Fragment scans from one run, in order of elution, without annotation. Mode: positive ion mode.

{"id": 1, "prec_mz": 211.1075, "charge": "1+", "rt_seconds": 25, "mz_array": [57.0701, 70.0651, 79.0542, 81.0335, 81.0698, 85.0647, 95.0490, 105.0698, 107.0491, 109.0647, 111.0441, 112.0392, 121.0646, 123.0441, 128.0341, 133.0648, 134.0599, 137.0596, 139.0728, 140.0704, 151.0393, 151.0743, 151.0869, 152.0704, 153.0745, 161.0594, 165.0544, 165.1028, 169.0970, 170.0809, 193.0981, 193.1230, 194.0790, 194.0951, 195.0766, 211.1093], "intensity_array": [154, 37, 21, 25, 21, 28, 29, 23, 18, 20, 31, 54, 22, 29, 20, 17, 87, 77, 19, 91, 17, 36, 30, 999, 35, 28, 174, 39, 30, 40, 30, 18, 110, 23, 55, 602]}

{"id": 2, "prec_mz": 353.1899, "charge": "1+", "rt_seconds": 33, "mz_array": [81.0333, 81.0699, 95.0857, 101.0596, 120.0807, 127.0724, 136.0618, 136.0752, 139.0725, 140.0764, 151.0725, 152.0772, 153.0545, 153.0880, 158.0260, 163.0724, 165.0878, 171.0987, 179.0705, 183.0987, 184.1018, 195.0987, 289.1377, 321.1638], "intensity_array": [14, 12, 12, 13, 17, 16, 12, 17, 999, 16, 884, 27, 14, 56, 14, 57, 27, 185, 11, 407, 17, 53, 52, 17]}

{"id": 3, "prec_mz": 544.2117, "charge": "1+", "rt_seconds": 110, "mz_array": [62.9818, 192.0031, 229.0807, 230.0842, 247.0913, 248.0953], "intensity_array": [102, 22, 322, 23, 999, 57]}

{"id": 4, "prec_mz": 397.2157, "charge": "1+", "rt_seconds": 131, "mz_array": [58.0653, 81.0334, 81.0696, 93.0696, 95.0490, 95.0853, 105.0699, 109.1010, 133.0645, 135.0440, 139.0725, 140.1429, 141.0882, 147.1164, 151.0724, 152.0763, 153.0881, 161.0592, 161.1321, 163.0724, 165.0882, 166.0921, 171.0986, 181.0831, 183.0987, 193.0832, 195.0987, 196.1004, 198.1122, 215.1250, 227.1250, 263.0151, 288.1389, 333.1633, 334.1651, 365.1892], "intensity_array": [37, 25, 27, 15, 16, 29, 14, 33, 31, 48, 256, 30, 119, 31, 999, 26, 533, 31, 28, 68, 592, 13, 40, 194, 726, 42, 679, 36, 33, 51, 182, 28, 15, 275, 26, 15]}

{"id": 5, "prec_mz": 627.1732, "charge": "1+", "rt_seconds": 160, "mz_array": [235.0255, 253.0379, 254.0408, 271.0485, 272.0523, 276.0535, 294.0639, 431.1009, 432.1042], "intensity_array": [73, 999, 61, 696, 30, 81, 12, 350, 38]}

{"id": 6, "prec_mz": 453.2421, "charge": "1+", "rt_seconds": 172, "mz_array": [72.0810, 81.0337, 99.0807, 100.0756, 123.0441, 123.0803, 136.0621, 151.0725, 152.0777, 153.0883, 163.0725, 165.0881, 166.0923, 177.0882, 183.1010, 195.0987, 196.1023, 197.0807, 197.1143, 198.1137, 199.0964, 207.0985, 220.0641, 227.1248, 228.1271, 238.0744, 239.1249, 256.0593, 271.1506, 287.0785, 289.1607, 291.0539, 326.0731, 413.2637, 417.1854, 435.2000], "intensity_array": [17, 13, 14, 12, 15, 44, 21, 902, 23, 37, 83, 655, 26, 15, 164, 999, 40, 20, 72, 15, 31, 23, 49, 364, 17, 16, 82, 34, 42, 13, 20, 23, 31, 13, 13, 49]}

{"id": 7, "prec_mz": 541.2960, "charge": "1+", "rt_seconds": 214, "mz_array": [86.0961, 151.0725, 163.0724, 164.0771, 165.0881, 166.0928, 177.0880, 178.0911, 195.0987, 196.1022, 197.1144, 207.0986, 208.1021, 209.1140, 213.1607, 227.1246, 239.1247, 240.1274, 241.1406, 253.1403, 257.1355, 269.1357, 271.1510, 283.1509, 284.1536, 285.1670, 289.1615, 301.1613, 315.1771, 333.1870, 346.0988, 452.1276, 509.2664, 516.1454, 541.2964], "intensity_array": [16, 251, 313, 10, 810, 22, 475, 13, 999, 38, 20, 572, 26, 40, 10, 71, 335, 18, 36, 39, 11, 29, 76, 335, 24, 11, 49, 88, 76, 29, 12, 11, 13, 11, 12]}

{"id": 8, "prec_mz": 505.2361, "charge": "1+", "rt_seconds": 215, "mz_array": [84.0807, 139.0733, 151.0724, 153.0880, 156.1018, 167.0700, 168.1016, 170.1171, 183.1011, 184.0964, 185.1001, 196.0967, 219.0650, 231.0655, 239.1752, 249.1599, 255.0649, 261.0757, 263.0547, 267.1699, 268.1733, 273.0753, 274.0791, 295.1646, 296.1674, 303.0494, 303.0858, 305.0649, 313.1753, 323.1594, 341.1700, 411.1398, 455.1659, 473.1770, 487.2258, 505.2377], "intensity_array": [137, 68, 124, 67, 46, 31, 244, 35, 285, 485, 22, 33, 33, 23, 32, 25, 47, 67, 22, 921, 63, 271, 28, 999, 79, 46, 25, 39, 96, 191, 87, 36, 35, 40, 22, 71]}

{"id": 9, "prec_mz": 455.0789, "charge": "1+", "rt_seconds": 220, "mz_array": [257.0897, 259.0749, 287.0698, 288.0744, 289.0490, 289.0825, 303.0645, 305.0802, 307.0596, 315.0646, 316.0713, 317.0764, 333.0750, 334.0792, 437.0682, 455.0803], "intensity_array": [20, 41, 999, 177, 11, 14, 21, 20, 45, 858, 455, 58, 145, 22, 39, 31]}

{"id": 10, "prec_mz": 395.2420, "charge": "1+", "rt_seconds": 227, "mz_array": [69.0699, 71.0491, 81.0698, 95.0490, 95.0854, 105.0697, 107.0854, 109.1011, 111.0439, 119.0854, 121.1010, 123.0439, 125.0596, 125.0959, 127.1116, 133.1011, 139.0388, 145.1010, 147.1166, 153.0542, 153.0657, 187.1479, 189.1635, 197.0803, 213.1273, 221.1305, 241.1222, 249.1235, 309.1844, 327.1950, 333.2394, 341.2104, 359.2210, 377.1899, 377.2317, 395.2467], "intensity_array": [346, 345, 435, 378, 501, 335, 540, 755, 363, 610, 702, 738, 482, 380, 361, 487, 584, 762, 421, 999, 342, 766, 538, 474, 385, 372, 390, 816, 485, 679, 439, 423, 974, 379, 336, 956]}

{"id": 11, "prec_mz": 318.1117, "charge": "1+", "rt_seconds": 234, "mz_array": [79.0541, 81.0697, 95.0489, 105.0697, 107.0853, 125.0596, 133.1010, 148.0754, 153.0179, 155.0335, 161.0957, 163.0737, 165.0907, 179.1062, 181.0492, 191.0698, 207.0647, 211.0634, 229.0739, 236.0575, 246.0880, 254.0692, 255.1373, 259.1306, 264.0993, 272.0800, 273.0835, 273.1464, 277.0846, 283.1321, 290.0905, 291.0939, 295.0958, 299.1255, 301.1426], "intensity_array": [30, 35, 14, 12, 40, 11, 22, 29, 31, 20, 32, 11, 13, 19, 25, 17, 25, 22, 24, 38, 10, 153, 11, 23, 11, 999, 66, 13, 24, 11, 246, 13, 106, 17, 67]}

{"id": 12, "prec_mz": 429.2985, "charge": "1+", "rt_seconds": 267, "mz_array": [67.0543, 69.0699, 81.0698, 85.0647, 95.0854, 100.1119, 107.0854, 109.0647, 109.1011, 113.0596, 119.0853, 121.1010, 123.0803, 133.1010, 139.1116, 143.0852, 145.1010, 147.1166, 157.1010, 159.1166, 169.1008, 171.1167, 173.1169, 173.1322, 214.1071, 251.1791, 269.1896, 281.2257, 287.2001, 289.1768, 375.2676, 393.2787, 410.2775, 411.2896, 412.2867, 429.2955], "intensity_array": [275, 236, 240, 856, 367, 219, 240, 185, 265, 497, 204, 225, 230, 236, 298, 189, 267, 196, 206, 284, 245, 189, 265, 218, 337, 520, 500, 283, 823, 199, 223, 598, 218, 851, 377, 999]}

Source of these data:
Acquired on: Q Exactive
Sample: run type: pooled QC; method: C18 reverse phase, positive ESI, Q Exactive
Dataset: Chemical and Genetic Fungal Diversity
